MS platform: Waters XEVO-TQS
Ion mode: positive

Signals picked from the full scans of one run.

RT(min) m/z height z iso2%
2.69 181.047 8.3e6 - -
2.74 628.315 1.1e7 - -
2.74 584.789 8.2e6 - -
2.74 555.024 8.1e6 - -
2.85 570.259 8.4e6 - -
2.85 555.216 7.3e6 - -
2.85 534.669 7.2e6 - -
2.90 628.379 9.7e6 - -
2.90 599.127 8.2e6 - -
3.01 518.410 1.0e7 - -
3.01 180.727 9.5e6 - -
3.01 528.140 7.6e6 - -
3.06 474.498 8.7e6 - -
3.06 606.552 8.0e6 - -
3.11 181.111 9.2e6 - -
3.11 598.999 8.5e6 - -
3.11 606.488 7.9e6 - -
3.11 460.480 7.6e6 - -
3.11 460.223 7.5e6 - -
3.16 181.175 8.9e6 - -
3.16 474.050 8.5e6 - -
3.16 598.871 7.4e6 - -
3.16 460.352 7.2e6 - -
3.22 139.753 1.2e7 - -
3.22 555.088 9.1e6 - -
3.22 599.191 9.0e6 - -
3.22 334.820 7.8e6 - -
3.27 140.265 1.1e7 - -
3.27 518.026 7.3e6 - -
3.27 473.986 7.2e6 - -
3.32 140.201 1.1e7 - -
3.32 139.689 1.0e7 - -
3.32 528.396 8.9e6 - -
3.32 180.855 8.9e6 - -
3.32 180.791 8.1e6 - -
3.37 518.154 9.2e6 - -
3.37 460.031 8.4e6 - -
3.37 798.703 6.9e6 - -
3.43 180.983 8.3e6 - -
3.48 496.198 8.6e6 - -
3.48 359.594 8.6e6 - -
3.53 606.168 7.7e6 - -
3.59 577.620 9.0e6 - -
3.59 539.918 8.4e6 - -
3.59 562.578 7.9e6 - -
3.64 496.390 1.1e7 - -
3.69 496.326 9.0e6 - -
3.74 401.715 7.1e6 - -
3.74 578.772 6.6e6 - -
3.80 606.104 7.7e6 - -
3.80 564.178 7.3e6 - -
3.80 628.059 6.5e6 - -
3.85 539.726 6.9e6 - -
3.90 628.571 8.7e6 - -
3.90 583.893 8.4e6 - -
3.95 606.168 8.8e6 - -
3.95 540.686 8.6e6 - -
3.95 528.460 7.3e6 - -
4.01 584.149 1.0e7 - -
4.01 496.134 9.5e6 - -
4.06 460.287 7.9e6 - -
4.11 528.332 7.2e6 - -
4.11 561.873 6.7e6 - -
4.17 583.957 7.7e6 - -
4.17 518.090 7.0e6 - -
4.17 584.917 6.3e6 - -
4.22 528.524 8.1e6 - -
4.22 496.198 7.9e6 - -
4.22 518.026 6.7e6 - -
4.27 517.834 7.6e6 - -
4.27 325.921 7.4e6 - -
4.27 516.618 6.7e6 - -
4.32 584.789 8.9e6 - -
4.32 798.767 7.2e6 - -
4.38 474.498 7.2e6 - -
4.43 578.836 8.1e6 - -
4.43 628.251 7.2e6 - -
4.43 583.829 7.1e6 - -
4.48 516.682 7.3e6 - -
4.48 460.352 6.9e6 - -
4.48 754.795 6.4e6 - -
4.53 540.622 8.8e6 - -
4.53 496.454 7.5e6 - -
4.53 607.960 7.3e6 - -
4.53 584.853 6.8e6 - -
4.69 606.488 8.4e6 - -
4.69 460.159 7.0e6 - -
4.69 473.986 6.6e6 - -
4.75 474.370 9.8e6 - -
4.80 628.443 9.0e6 - -
4.80 564.242 8.8e6 - -
4.80 564.178 8.8e6 - -
4.80 474.114 7.8e6 - -
4.80 628.571 7.6e6 - -
4.80 753.642 7.2e6 - -
4.80 326.626 7.1e6 - -
4.85 496.518 8.3e6 - -
4.85 606.104 7.8e6 - -
4.85 562.065 7.3e6 - -
4.90 622.746 9.6e6 - -
4.90 608.344 7.2e6 - -
4.96 563.986 7.8e6 - -
4.96 564.114 7.7e6 - -
4.96 579.092 7.0e6 - -
5.01 490.629 1.1e7 - -
5.01 516.234 8.9e6 - -
5.01 584.021 8.5e6 - -
5.01 516.170 8.3e6 - -
5.01 564.306 7.1e6 - -
5.01 652.062 6.3e6 - -
5.06 665.632 9.9e6 - -
5.06 388.592 7.4e6 - -
5.11 606.296 1.2e7 - -
5.11 496.262 7.9e6 - -
5.11 584.853 7.8e6 - -
5.11 608.152 7.6e6 - -
5.11 539.918 7.6e6 - -
5.11 473.922 7.2e6 - -
5.11 487.941 6.9e6 - -
5.11 563.922 6.7e6 - -
5.11 754.795 6.6e6 - -
5.17 628.251 9.3e6 - -
5.22 622.810 8.4e6 - -
5.22 516.426 8.0e6 - -
5.22 516.554 6.7e6 - -
5.27 518.154 7.9e6 - -
5.27 325.985 7.1e6 - -
5.33 754.538 1.1e7 - -
5.33 623.131 7.9e6 - -
5.33 628.187 7.6e6 - -
5.33 564.434 6.8e6 - -
5.38 540.622 7.7e6 - -
5.38 496.390 7.7e6 - -
5.38 540.878 6.2e6 - -
5.43 798.831 7.1e6 - -
5.48 239.818 8.7e6 - -
5.48 305.692 8.0e6 - -
5.48 608.216 7.6e6 - -
5.48 623.259 7.1e6 - -
5.54 606.168 8.5e6 - -
5.54 752.490 7.6e6 - -
5.54 496.454 7.5e6 - -
5.54 474.498 7.3e6 - -
5.54 607.960 6.9e6 - -
5.59 489.605 7.0e6 - -
5.59 667.168 6.9e6 - -
5.59 562.001 6.6e6 - -
5.64 606.488 8.3e6 - -
5.64 496.134 7.5e6 - -
5.64 606.616 7.5e6 - -
5.69 490.565 1.3e7 - -
5.69 516.298 7.9e6 - -
5.75 583.957 9.0e6 - -
5.75 621.594 8.3e6 - -
5.75 666.976 8.1e6 - -
5.75 518.154 8.1e6 - -
5.75 518.538 7.4e6 - -
5.75 579.092 7.4e6 - -
5.80 496.198 8.6e6 - -
5.80 584.789 7.2e6 - -
5.80 579.028 6.9e6 - -
5.85 754.730 8.7e6 - -
5.85 496.262 7.9e6 - -
5.91 474.242 9.2e6 - -
5.91 518.410 8.6e6 - -
5.91 564.178 8.3e6 - -
5.91 608.088 7.5e6 - -
5.91 564.370 6.8e6 - -
5.96 150.253 8.7e6 - -
5.96 387.952 7.4e6 - -
5.96 518.090 6.8e6 - -
6.01 666.720 1.0e7 - -
6.01 623.002 8.4e6 - -
6.01 562.065 7.9e6 - -
6.01 623.194 7.9e6 - -
6.01 534.861 7.2e6 - -
6.06 623.451 6.1e6 - -
6.12 446.589 7.9e6 - -
6.12 490.693 7.4e6 - -
6.12 401.715 7.2e6 - -
6.12 460.415 7.1e6 - -
6.12 666.848 7.0e6 - -
6.17 584.533 8.8e6 - -
6.17 564.306 8.0e6 - -
6.17 753.642 7.5e6 - -
6.22 540.110 8.8e6 - -
6.22 326.561 6.6e6 - -
6.27 666.912 1.0e7 - -
6.27 798.703 1.0e7 - -
6.27 711.334 8.0e6 - -
6.27 535.053 7.0e6 - -
6.33 578.772 1.1e7 - -
6.33 388.464 8.0e6 - -
6.33 667.296 6.1e6 - -
6.33 533.581 6.0e6 - -
6.38 326.433 7.6e6 - -
6.43 562.513 9.6e6 - -
6.43 754.922 8.1e6 - -
6.43 117.665 7.5e6 - -
6.43 754.795 7.5e6 - -
6.43 564.370 6.9e6 - -
6.49 606.104 8.2e6 - -
6.49 516.042 7.5e6 - -
6.49 518.090 6.6e6 - -
6.54 798.511 1.3e7 - -
6.54 628.187 8.8e6 - -
6.54 326.113 7.4e6 - -
6.59 534.669 1.0e7 - -
6.59 797.743 8.6e6 - -
6.59 584.021 8.1e6 - -
6.59 622.875 8.0e6 - -
6.64 711.270 9.0e6 - -
6.64 711.398 7.9e6 - -
6.64 652.254 7.1e6 - -
6.70 579.156 8.8e6 - -
6.70 755.114 6.4e6 - -
6.75 362.730 7.5e6 - -
6.75 518.474 7.5e6 - -
6.75 474.178 7.3e6 - -
6.80 628.507 8.4e6 - -
6.80 623.067 8.0e6 - -
6.80 401.715 7.8e6 - -
6.80 520.075 7.4e6 - -
6.80 579.284 7.4e6 - -
6.80 652.062 6.7e6 - -
6.85 797.807 1.1e7 - -
6.85 608.280 8.4e6 - -
6.85 651.870 7.8e6 - -
6.85 608.344 7.1e6 - -
6.91 753.706 1.1e7 - -
6.91 540.174 9.4e6 - -
6.91 578.836 8.0e6 - -
6.91 520.267 7.4e6 - -
6.91 797.679 7.0e6 - -
6.91 358.057 6.0e6 - -
6.96 578.964 8.7e6 - -
6.96 606.616 8.1e6 - -
6.96 628.123 7.5e6 - -
7.01 622.810 9.1e6 - -
7.01 607.960 8.6e6 - -
7.01 606.040 7.6e6 - -
7.07 798.319 1.2e7 - -
7.07 577.620 9.6e6 - -
7.07 578.772 9.5e6 - -
7.07 387.952 6.8e6 - -
7.12 798.191 1.2e7 - -
7.12 535.245 7.8e6 - -
7.12 535.117 7.2e6 - -
7.12 798.831 5.8e6 - -
7.17 711.142 8.9e6 - -
7.17 534.989 6.8e6 - -
7.22 118.113 2.3e7 - -
7.22 606.168 8.7e6 - -
7.22 623.387 7.6e6 - -
7.22 140.009 7.2e6 - -
7.22 799.151 6.0e6 - -
7.28 118.305 2.0e7 - -
7.28 564.370 8.8e6 - -
7.28 139.689 7.4e6 - -
7.28 651.998 6.7e6 - -
7.33 117.985 2.3e7 - -
7.33 118.241 2.2e7 - -
7.33 564.242 1.0e7 - -
7.33 666.784 9.7e6 - -
7.33 752.426 8.7e6 - -
7.33 606.488 8.2e6 - -
7.33 563.986 7.7e6 - -
7.33 474.434 7.4e6 - -
7.33 358.121 7.3e6 - -
7.33 358.185 7.1e6 - -
7.33 608.408 6.9e6 - -
7.33 239.818 6.8e6 - -
7.38 490.693 8.4e6 - -
7.38 608.152 8.0e6 - -
7.38 139.881 7.9e6 - -
7.38 140.073 7.6e6 - -
7.38 496.390 6.7e6 - -
7.43 666.656 1.2e7 - -
7.43 139.945 8.6e6 - -
7.49 622.682 1.2e7 - -
7.49 445.693 1.0e7 - -
7.49 623.002 8.0e6 - -
7.49 608.088 7.6e6 - -
7.49 562.001 7.1e6 - -
7.49 606.552 7.0e6 - -
7.49 540.558 6.9e6 - -
7.54 608.216 9.0e6 - -
7.54 608.024 8.9e6 - -
7.54 579.220 8.5e6 - -
7.54 518.346 6.8e6 - -
7.54 326.305 6.6e6 - -
7.59 666.848 8.5e6 - -
7.59 474.370 7.4e6 - -
7.59 651.870 6.6e6 - -
7.65 667.040 8.7e6 - -
7.65 562.513 8.0e6 - -
7.65 628.507 7.6e6 - -
7.70 578.708 1.3e7 - -
7.70 607.896 9.0e6 - -
7.70 564.178 7.8e6 - -
7.70 652.254 7.5e6 - -
7.70 535.117 7.0e6 - -
7.75 118.369 1.4e7 - -
7.75 579.028 9.0e6 - -
7.75 584.149 8.9e6 - -
7.75 520.138 8.3e6 - -
7.80 667.232 7.8e6 - -
7.80 750.314 6.9e6 - -
7.80 842.035 6.9e6 - -
7.86 754.602 1.0e7 - -
7.86 754.666 9.6e6 - -
7.86 652.318 8.4e6 - -
7.86 667.104 8.0e6 - -
7.86 579.284 7.2e6 - -
7.86 584.661 6.2e6 - -
7.91 652.062 7.6e6 - -
7.91 446.589 7.4e6 - -
7.91 584.597 7.2e6 - -
7.91 667.360 7.1e6 - -
7.91 535.245 7.0e6 - -
7.91 606.552 7.0e6 - -
7.91 755.051 6.4e6 - -
7.91 520.202 6.3e6 - -
7.96 621.658 1.2e7 - -
7.96 518.282 9.8e6 - -
7.96 584.533 8.9e6 - -
7.96 621.594 8.7e6 - -
7.96 518.154 8.5e6 - -
7.96 622.938 7.8e6 - -
7.96 623.259 7.3e6 - -
7.96 608.408 6.9e6 - -
7.96 752.426 6.8e6 - -
7.96 517.962 6.3e6 - -
8.01 534.861 7.1e6 - -
8.01 755.179 7.1e6 - -
8.01 520.075 6.9e6 - -
8.01 357.993 6.1e6 - -
8.01 841.907 5.7e6 - -
8.07 652.190 8.4e6 - -
8.07 563.858 7.9e6 - -
8.07 564.050 7.6e6 - -
8.07 842.099 6.4e6 - -
8.12 496.198 7.9e6 - -
8.12 563.794 6.6e6 - -
8.17 540.110 8.1e6 - -
8.17 608.024 7.1e6 - -
8.17 239.946 6.7e6 - -
8.23 540.238 8.8e6 - -
8.23 754.795 7.9e6 - -
8.23 608.344 7.6e6 - -
8.23 535.117 7.3e6 - -
8.28 753.770 1.1e7 - -
8.28 607.832 8.0e6 - -
8.28 797.679 7.1e6 - -
8.28 496.390 6.8e6 - -
8.28 358.057 6.2e6 - -
8.33 401.715 8.0e6 - -
8.33 563.986 7.7e6 - -
8.33 579.348 7.0e6 - -
8.33 651.934 6.9e6 - -
8.33 240.458 6.7e6 - -
8.33 755.371 6.0e6 - -
8.33 540.622 5.9e6 - -
8.38 150.445 1.0e7 - -
8.38 623.387 8.0e6 - -
8.38 563.922 7.9e6 - -
8.38 539.982 7.5e6 - -
8.38 474.306 7.3e6 - -
8.38 628.123 7.1e6 - -
8.44 150.317 2.1e7 - -
8.44 652.126 8.4e6 - -
8.44 564.178 7.9e6 - -
8.44 754.858 7.6e6 - -
8.44 752.490 6.8e6 - -
8.44 667.104 6.6e6 - -
8.44 474.114 5.9e6 - -
8.49 150.189 2.4e7 - -
8.49 149.868 2.3e7 - -
8.49 446.525 9.3e6 - -
8.49 518.474 9.0e6 - -
8.49 623.067 8.2e6 - -
8.49 623.323 7.2e6 - -
8.49 534.925 7.2e6 - -
8.49 535.373 6.9e6 - -
8.49 583.893 5.8e6 - -
8.54 562.129 9.2e6 - -
8.54 578.900 6.9e6 - -
8.54 584.725 6.6e6 - -
8.54 652.382 6.1e6 - -
8.54 606.808 5.8e6 - -
8.59 584.021 7.9e6 - -
8.59 628.187 7.7e6 - -
8.59 753.642 7.7e6 - -
8.59 445.629 6.8e6 - -
8.59 474.178 6.2e6 - -
8.59 606.552 6.2e6 - -
8.65 118.049 2.3e7 - -
8.65 117.921 2.2e7 - -
8.65 117.857 2.0e7 - -
8.65 117.665 1.1e7 - -
